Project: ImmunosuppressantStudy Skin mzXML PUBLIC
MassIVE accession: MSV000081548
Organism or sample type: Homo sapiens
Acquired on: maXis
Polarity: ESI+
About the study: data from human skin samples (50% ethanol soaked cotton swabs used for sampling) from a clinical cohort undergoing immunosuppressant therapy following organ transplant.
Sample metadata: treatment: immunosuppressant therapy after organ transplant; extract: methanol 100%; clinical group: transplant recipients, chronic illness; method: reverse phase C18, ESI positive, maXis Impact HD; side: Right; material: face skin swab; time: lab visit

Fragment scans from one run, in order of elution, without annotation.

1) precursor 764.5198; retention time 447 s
Very strong, >70%	764.5203
Strong, 30-70%	311.2934
Medium, 10-30%	283.2611, 761.4964
Weak, <10%	89.0610, 103.0742, 133.0870, 144.0777, 166.0914, 177.1141, 210.1185, 213.1049, 221.1380, 240.1504, 243.1211, 247.1514, 254.1433, 283.1732, 284.2642, 285.2686, 312.2968, 313.2996, 331.1755, 333.1853, 362.2050, 377.2158, 421.2466, 421.2902, 422.3045, 423.3110, 435.3273, 437.3327, 447.2666, 743.4007, 762.1458, 762.5063

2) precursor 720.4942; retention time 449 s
Very strong, >70%	311.2937
Medium, 10-30%	133.0850, 177.1137, 283.2635, 312.2972, 717.4720, 718.4652, 720.4946
Weak, <10%	89.0603, 107.0884, 125.0965, 144.0775, 166.0905, 175.0944, 188.1042, 221.1389, 227.1348, 283.1730, 284.2660, 313.3001, 331.1740, 333.1897, 339.3273, 340.3292, 377.2164, 421.2426, 437.2315, 463.2551, 471.2910, 484.3280, 489.3176, 525.2889

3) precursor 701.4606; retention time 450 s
Very strong, >70%	311.2945
Medium, 10-30%	133.0868, 312.2984
Weak, <10%	89.0610, 177.1136, 221.1359, 283.1751, 283.2640, 331.1725, 333.1888, 339.3235, 375.2021, 701.4647

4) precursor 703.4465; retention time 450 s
Very strong, >70%	311.2947
Medium, 10-30%	133.0871, 177.1127, 312.2986
Weak, <10%	89.0608, 102.0669, 143.1063, 188.1022, 199.0889, 209.1215, 221.1396, 227.1305, 283.1753, 283.2664, 313.3000, 333.1935, 339.3278, 375.2075, 377.2177, 387.2349, 403.2488, 421.2401, 455.2970, 471.2936, 543.3403, 701.4003, 701.4550, 703.4479

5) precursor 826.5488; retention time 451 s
Very strong, >70%	309.2787
Strong, 30-70%	133.0860, 311.2923, 312.2938, 339.3249
Medium, 10-30%	102.0667, 175.1002, 177.1116, 179.0963, 184.0710, 189.1142, 216.1377, 221.1304, 227.1270, 243.1194, 259.1256, 283.2674, 310.2829, 313.3036, 340.3217, 341.2864, 353.1938, 377.2036, 421.2416, 433.8953, 472.7853, 501.2429, 661.0795, 661.4106, 675.3749, 681.4280, 789.5313, 800.2552, 810.5240, 823.5410, 824.5512

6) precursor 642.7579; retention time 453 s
Very strong, >70%	311.2939
Medium, 10-30%	133.0875, 312.2964, 339.3246
Weak, <10%	89.0594, 95.0850, 107.0861, 109.1013, 111.1151, 123.0423, 139.1107, 147.1164, 149.0626, 149.0967, 161.0977, 161.1338, 163.1132, 177.1105, 195.1226, 211.1464, 227.1056, 227.1278, 239.1456, 283.1762, 283.2594, 297.2369, 309.2802, 321.1913, 331.2238, 333.1863, 377.2139, 437.3394, 483.3351, 625.4384, 639.4513, 640.4523

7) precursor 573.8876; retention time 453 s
Very strong, >70%	297.2779
Medium, 10-30%	298.2823
Weak, <10%	89.0613, 95.0867, 97.1027, 109.1007, 133.0849, 159.1196, 177.1108, 297.2233, 298.2349, 299.2793, 311.2957, 313.2783, 333.1896, 443.2444, 570.5403, 571.3550, 571.3989, 572.3439

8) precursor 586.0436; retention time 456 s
Very strong, >70%	311.2948
Medium, 10-30%	312.2982
Weak, <10%	89.0597, 133.0865, 177.1127, 283.2635, 313.3009, 333.1866, 377.2142, 421.2409, 499.3240

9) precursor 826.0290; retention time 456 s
Very strong, >70%	311.2947
Strong, 30-70%	826.0209
Medium, 10-30%	133.0861, 312.2979
Weak, <10%	177.1127, 283.1749, 283.2635, 309.2793, 313.3004, 377.2165, 481.3506, 822.5677, 823.0482, 823.5590

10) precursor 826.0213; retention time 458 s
Very strong, >70%	311.2944
Strong, 30-70%	826.0198
Medium, 10-30%	312.2983
Weak, <10%	89.0587, 133.0864, 144.0770, 166.0899, 188.1028, 313.2992, 421.2418, 423.3059, 823.5420

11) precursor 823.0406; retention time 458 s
Very strong, >70%	311.2948
Medium, 10-30%	312.2966, 421.2924
Weak, <10%	89.0601, 133.0862, 177.1120, 422.2968, 423.3043

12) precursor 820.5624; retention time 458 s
Very strong, >70%	311.2944
Medium, 10-30%	133.0865, 312.2984, 421.2925
Weak, <10%	177.1123, 221.1356, 283.2616, 313.2988, 377.2167, 422.2970, 423.3035

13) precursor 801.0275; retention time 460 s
Very strong, >70%	311.2943
Medium, 10-30%	312.2965
Weak, <10%	89.0605, 133.0853, 177.1121, 283.2630, 297.2782, 298.2809, 313.2994, 801.0305

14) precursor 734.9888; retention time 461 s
Very strong, >70%	311.2947
Medium, 10-30%	312.2980
Weak, <10%	133.0860, 177.1122

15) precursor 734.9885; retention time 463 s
Very strong, >70%	311.2941
Medium, 10-30%	312.2977
Weak, <10%	89.0608, 133.0863, 177.1112, 421.2430

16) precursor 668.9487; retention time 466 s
Very strong, >70%	311.2942
Medium, 10-30%	312.2970
Weak, <10%	133.0862, 177.1119

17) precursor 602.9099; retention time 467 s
Very strong, >70%	311.2946
Medium, 10-30%	312.2977

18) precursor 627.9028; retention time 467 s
Very strong, >70%	311.2942, 627.9015
Strong, 30-70%	312.2974
Weak, <10%	133.0862, 177.1121, 313.2997, 377.2149

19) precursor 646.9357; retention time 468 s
Very strong, >70%	311.2937
Medium, 10-30%	312.2959
Weak, <10%	133.0858, 177.1116, 421.2358

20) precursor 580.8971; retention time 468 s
Very strong, >70%	311.2949
Medium, 10-30%	312.2976

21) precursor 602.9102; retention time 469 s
Very strong, >70%	311.2946
Medium, 10-30%	312.2977
Weak, <10%	133.0865

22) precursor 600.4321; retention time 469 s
Very strong, >70%	311.2943
Medium, 10-30%	312.2976
Weak, <10%	133.0856, 177.1115

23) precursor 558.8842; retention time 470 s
Very strong, >70%	311.2947
Medium, 10-30%	312.2978

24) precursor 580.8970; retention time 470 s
Very strong, >70%	311.2944
Medium, 10-30%	312.2975
Weak, <10%	133.0855

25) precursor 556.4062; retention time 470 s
Very strong, >70%	311.2947
Medium, 10-30%	312.2980
Weak, <10%	133.0863

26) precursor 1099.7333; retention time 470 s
Very strong, >70%	1099.7324
Medium, 10-30%	311.2943, 312.2975
Weak, <10%	89.0609, 133.0861, 177.1126, 313.3001, 1095.7793, 1096.7808, 1097.7836

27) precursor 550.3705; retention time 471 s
Very strong, >70%	311.2946
Medium, 10-30%	312.2969
Weak, <10%	133.0862

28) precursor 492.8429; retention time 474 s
Very strong, >70%	311.2932
Medium, 10-30%	312.2963
Weak, <10%	133.0851, 313.2983, 377.2136

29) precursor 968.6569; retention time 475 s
Very strong, >70%	968.6558
Weak, <10%	311.2933, 312.2971, 313.2994, 964.6936, 966.6952

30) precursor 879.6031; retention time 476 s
Very strong, >70%	879.6045
Medium, 10-30%	311.2945
Weak, <10%	133.0867, 312.2981, 313.3001, 875.6475, 876.6504
